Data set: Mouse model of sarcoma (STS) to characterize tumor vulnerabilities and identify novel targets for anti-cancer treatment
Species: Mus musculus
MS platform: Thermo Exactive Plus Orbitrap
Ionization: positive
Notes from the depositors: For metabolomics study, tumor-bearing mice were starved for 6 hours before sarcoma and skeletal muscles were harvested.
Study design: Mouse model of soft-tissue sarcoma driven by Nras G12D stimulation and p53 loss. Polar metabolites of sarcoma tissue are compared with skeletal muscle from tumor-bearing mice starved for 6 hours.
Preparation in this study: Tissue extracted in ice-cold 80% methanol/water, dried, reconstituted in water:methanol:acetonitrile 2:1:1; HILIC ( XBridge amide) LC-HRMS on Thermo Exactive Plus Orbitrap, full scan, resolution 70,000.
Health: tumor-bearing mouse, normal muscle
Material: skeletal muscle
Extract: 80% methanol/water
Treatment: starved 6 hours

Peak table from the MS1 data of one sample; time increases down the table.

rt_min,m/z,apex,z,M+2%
2.67,854.554,6.4e4,-,-
2.67,572.336,5.4e4,-,-
2.67,768.536,5.3e4,-,-
2.67,810.600,5.3e4,-,-
2.67,88.022,4.6e4,-,-
2.67,145.076,4.4e4,-,-
2.67,880.590,4.0e4,-,-
2.67,176.071,3.6e4,-,-
2.67,132.045,3.5e4,-,-
2.69,446.327,4.5e5,1,-
2.69,72.045,4.0e5,-,-
2.69,414.358,3.7e5,1,-
2.69,334.479,3.3e5,-,-
2.69,205.170,3.0e5,-,-
2.69,650.439,2.9e5,1,-
2.69,474.358,2.9e5,-,-
2.69,351.244,2.7e5,3,-
2.69,760.585,2.5e5,1,-
2.69,404.222,2.4e5,-,-
2.69,334.730,2.4e5,-,-
2.69,472.342,2.1e5,-,-
2.69,625.520,2.0e5,1,-
2.69,412.342,2.0e5,-,-
2.69,187.144,1.9e5,-,-
2.69,554.288,1.7e5,-,-
2.69,651.535,1.5e5,1,-
2.69,85.027,1.5e5,-,-
2.69,622.408,1.4e5,-,-
2.69,596.335,1.3e5,1,-
2.69,790.559,1.2e5,-,-
2.69,420.311,1.2e5,-,-
2.69,782.569,1.1e5,1,-
2.69,620.393,1.1e5,-,-
2.69,676.418,1.0e5,-,-
2.69,224.077,1.0e5,-,-
2.69,81.045,9.2e4,-,-
2.69,85.026,8.7e4,-,-
2.69,599.504,8.5e4,-,-
2.69,716.450,6.4e4,-,-
2.69,623.503,5.3e4,-,-
2.69,206.067,4.1e4,-,-
2.69,171.138,2.1e4,-,-
2.71,80.050,4.4e5,-,-
2.71,493.364,4.0e5,1,-
2.71,386.327,3.4e5,1,-
2.71,887.565,3.3e5,1,18
2.71,808.513,3.2e5,1,-
2.71,594.377,2.0e5,1,-
2.71,445.636,1.9e5,3,-
2.71,813.685,1.8e5,1,-
2.71,788.544,1.7e5,1,-
2.71,79.041,1.5e5,-,-
2.71,812.544,1.3e5,1,-
2.71,284.207,1.2e5,-,-
2.71,608.393,9.9e4,-,-
2.71,217.105,9.7e4,-,-
2.71,653.550,8.9e4,-,-
2.71,834.528,8.3e4,-,-
2.71,885.547,7.9e4,1,-
2.71,440.337,7.2e4,-,-
2.71,814.557,6.5e4,-,-
2.71,156.139,6.3e4,-,-
2.71,734.569,6.2e4,-,-
2.71,203.139,6.0e4,-,-
2.71,606.377,5.7e4,-,-
2.71,884.540,4.9e4,-,-
2.71,442.389,4.2e4,-,-
2.71,113.071,4.1e4,-,-
2.73,460.390,3.5e5,1,-
2.73,383.400,2.6e5,1,-
2.73,261.131,2.3e5,-,-
2.73,133.086,2.1e5,-,-
2.73,123.040,1.8e5,-,-
2.73,89.060,1.4e5,-,-
2.73,132.077,1.3e5,-,-
2.73,305.158,1.3e5,-,-
2.73,177.112,1.2e5,-,-
2.73,636.388,8.3e4,-,-
2.73,384.311,8.2e4,-,-
2.73,321.131,5.6e4,-,-
2.73,522.339,5.1e4,-,-
2.73,194.081,4.7e4,-,-
2.73,232.133,3.3e4,-,-
2.75,173.075,4.6e5,-,-
2.75,394.295,4.1e5,1,-
2.75,327.202,2.5e5,1,-
2.75,580.361,2.3e5,1,-
2.75,526.314,1.3e5,-,-
2.75,506.361,1.1e5,1,-
2.75,286.180,1.1e5,-,-
2.75,198.043,7.4e4,-,-
2.75,179.041,6.7e4,-,-
2.75,134.081,5.2e4,-,-
2.75,242.087,5.1e4,-,-
2.75,448.051,4.8e4,-,-
2.75,435.395,4.5e4,-,-
2.75,133.097,4.4e4,-,-
2.75,442.060,3.8e4,-,-
2.75,371.228,3.6e4,-,-
2.75,438.322,3.5e4,-,-
2.75,118.123,2.9e4,-,-
2.75,412.379,2.8e4,-,-
2.75,719.058,2.8e4,-,-
2.75,395.048,2.6e4,-,-
2.77,388.254,3.5e5,1,-
2.77,136.062,3.3e5,1,-
2.77,79.021,3.0e5,-,-
2.77,151.097,2.4e5,-,-
2.77,432.281,1.7e5,1,-
2.77,340.048,1.1e5,-,-
2.77,461.411,8.6e4,1,-
2.77,523.333,6.8e4,-,-
2.77,177.044,5.1e4,-,-
2.77,189.124,4.9e4,-,-
2.77,240.072,4.6e4,-,-
2.77,391.054,4.3e4,-,-
2.77,393.051,3.3e4,-,-
2.77,414.322,2.6e4,-,-
2.77,285.048,2.6e4,-,-
2.79,227.176,2.0e5,1,-
2.79,358.296,1.2e5,-,-
2.79,130.086,8.0e4,-,-
2.79,168.123,4.9e4,-,-
2.79,225.196,2.4e4,-,-
2.79,179.064,1.9e4,-,-
2.81,476.307,9.6e4,-,-
2.81,530.326,7.2e4,-,-
2.81,458.147,3.6e4,-,-
2.81,240.232,2.8e4,-,-
2.81,148.040,2.1e4,-,-
2.83,528.309,3.1e5,1,-
2.83,176.038,2.3e5,-,-
2.83,343.296,1.9e5,1,-
2.83,121.040,1.8e5,-,-
2.83,185.129,1.7e5,-,-
2.83,139.050,1.7e5,-,-
2.83,542.324,1.6e5,-,-
2.83,548.276,1.4e5,1,-
2.83,373.323,8.9e4,-,-
2.83,190.053,7.8e4,-,-
2.83,106.032,6.4e4,-,-
2.83,456.406,6.2e4,-,-
2.83,142.035,5.7e4,-,-
2.83,583.325,5.5e4,-,-
2.83,697.366,5.1e4,-,-
2.83,564.359,4.8e4,-,-
2.83,302.124,4.0e4,-,-
2.83,126.091,3.6e4,-,-
2.83,601.334,3.6e4,-,-
2.83,826.539,3.4e4,-,-
2.83,150.027,2.9e4,-,-
2.83,189.040,2.8e4,-,-
2.83,175.108,2.6e4,-,-
2.83,111.067,2.3e4,-,-
2.83,112.051,2.1e4,-,-
2.83,329.231,2.0e4,-,-
2.83,301.178,1.8e4,-,-
2.85,548.373,2.5e5,1,-
2.85,173.129,2.2e5,-,-
2.85,98.984,1.0e5,-,-
2.85,148.043,9.0e4,-,-
2.85,356.280,8.0e4,1,-
2.85,98.975,7.7e4,-,-
2.85,488.313,5.7e4,-,-
2.85,486.296,5.3e4,-,-
2.85,456.149,4.9e4,-,-
2.85,199.966,3.7e4,-,-
2.85,302.216,3.4e4,-,-
2.85,357.218,3.2e4,-,-
2.85,725.397,2.8e4,-,-
2.85,576.402,2.5e4,-,-
2.85,283.150,2.3e4,-,-
2.85,256.264,2.2e4,-,-
2.87,104.107,3.2e5,-,-
2.87,462.298,2.2e5,1,-
2.87,366.264,1.8e5,1,-
2.87,550.388,1.7e5,1,-
2.87,250.094,1.4e5,-,-
2.87,470.385,1.0e5,1,-
2.87,452.313,8.7e4,1,-
2.87,490.354,4.2e4,-,-
2.87,131.118,4.0e4,-,-
2.87,361.274,3.8e4,-,-
2.87,528.426,2.9e4,-,-
2.87,524.275,2.9e4,-,-
2.87,397.378,2.8e4,-,-
2.87,178.036,2.7e4,-,-
2.87,774.564,2.4e4,-,-
2.87,271.177,2.2e4,-,-
2.87,158.013,2.1e4,-,-
2.87,664.457,1.8e4,-,-
2.89,468.369,1.8e5,1,-
2.89,125.000,1.4e5,-,-
2.89,364.191,1.3e5,1,-
2.89,802.539,1.3e5,1,-
2.89,460.280,8.6e4,-,-
2.89,182.031,5.6e4,-,-
2.89,152.047,5.2e4,-,-
2.89,104.992,3.9e4,-,-
2.89,222.122,2.4e4,-,-
